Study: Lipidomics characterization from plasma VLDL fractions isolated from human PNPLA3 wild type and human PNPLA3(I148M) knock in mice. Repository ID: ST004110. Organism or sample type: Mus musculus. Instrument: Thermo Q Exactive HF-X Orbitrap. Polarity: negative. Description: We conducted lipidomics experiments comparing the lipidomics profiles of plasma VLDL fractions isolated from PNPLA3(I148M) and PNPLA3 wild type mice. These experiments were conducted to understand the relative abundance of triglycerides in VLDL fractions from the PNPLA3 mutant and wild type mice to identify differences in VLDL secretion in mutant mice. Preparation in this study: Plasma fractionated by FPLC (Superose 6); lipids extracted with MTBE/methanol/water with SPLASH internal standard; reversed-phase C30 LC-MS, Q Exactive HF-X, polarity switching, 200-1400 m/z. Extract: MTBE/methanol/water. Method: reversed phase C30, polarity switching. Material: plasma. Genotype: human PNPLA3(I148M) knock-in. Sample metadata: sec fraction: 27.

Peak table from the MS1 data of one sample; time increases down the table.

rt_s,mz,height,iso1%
1218,852.9638,8.9e4,-
1219,224.8487,1.5e5,-
1219,344.0909,9.2e4,-
1219,466.9450,8.7e4,-
1219,556.8719,7.1e4,-
1219,485.1617,7.1e4,-
1220,247.7950,8.5e4,-
1220,385.1346,8.3e4,-
1220,397.3688,7.5e4,-
1220,301.5255,7.4e4,-
1220,253.0890,6.9e4,-
1221,248.7293,1.1e5,-
1221,538.5293,7.6e4,-
1222,248.9493,2.8e5,-
1222,315.0822,9.0e4,-
1222,375.1640,7.7e4,-
1222,525.4710,7.3e4,-
1222,278.1110,1.1e5,-
1222,362.9415,9.9e4,-
1223,248.9381,1.9e5,-
1224,258.9164,1.4e5,-
1224,427.1563,9.8e4,-
1224,623.5987,9.4e4,-
1224,607.6037,7.9e4,-
1224,840.9473,7.9e4,-
1226,743.5957,9.2e4,-
1227,257.1254,9.0e4,-
1227,597.5460,8.7e4,-
1228,426.9513,8.3e4,-
1228,243.1027,8.3e4,-
1228,456.8978,8.2e4,-
1228,457.1671,6.9e4,-
1229,317.9656,9.3e4,-
1229,458.8948,8.4e4,-
1229,457.3888,8.3e4,-
1229,472.9358,1.2e5,-
1229,219.0983,1.0e5,-
1229,486.9522,8.5e4,-
1229,212.9877,7.3e4,-
1230,516.9188,2.8e5,-
1230,588.8354,9.7e4,-
1230,472.9121,9.2e4,-
1230,231.0485,7.8e4,-
1230,534.8670,7.3e4,-
1230,471.4047,7.1e4,-
1230,276.1038,7.0e4,-
1231,995.8793,1.3e5,-
1231,204.9699,1.2e5,-
1231,569.5142,1.1e5,-
1231,247.7953,7.9e4,-
1231,209.9265,7.1e4,-
1232,348.8697,2.6e5,-
1232,224.8452,1.4e5,-
1232,372.1267,9.0e4,-
1232,327.0928,7.7e4,-
1232,542.8555,7.4e4,-
1233,269.1402,9.8e4,-
1233,421.9427,7.3e4,-
1233,342.0534,7.2e4,-
1233,536.9295,7.1e4,-
1233,208.0494,6.9e4,-
1235,701.5852,1.3e5,-
1235,455.4113,7.9e4,-
1235,278.1109,8.5e4,-
1235,235.9194,8.3e4,-
1235,229.1083,7.0e4,-
1236,538.5290,7.9e4,-
1237,442.8947,1.0e5,-
1239,224.8481,1.5e5,-
1239,253.0891,9.4e4,-
1240,249.0009,1.2e5,-
1240,266.9104,1.0e5,-
1241,607.6043,9.8e4,-
1241,618.8674,9.2e4,-
1241,247.0940,8.3e4,-
1241,635.6359,7.4e4,-
1241,1029.8740,7.4e4,-
1242,248.9438,3.0e5,-
1242,236.9297,1.2e5,-
1242,235.9192,8.4e4,-
1242,249.1155,8.1e4,-
1242,262.1238,7.2e4,-
1243,329.1584,1.3e5,-
1243,294.1793,8.2e4,-
1243,498.7846,7.1e4,-
1244,426.9850,8.7e4,-
1244,556.8712,8.6e4,-
1244,212.9106,8.1e4,-
1245,285.9673,1.1e5,-
1245,736.5861,9.8e4,-
1245,511.4737,8.2e4,-
1245,472.9114,7.9e4,-
1247,249.1178,9.7e4,-
1247,840.9482,8.1e4,-
1247,334.0261,7.3e4,-
1248,514.8939,9.1e4,-
1249,264.9343,1.1e5,-
1249,536.9295,9.9e4,-
1249,427.1562,8.7e4,-
1249,249.0140,7.4e4,-
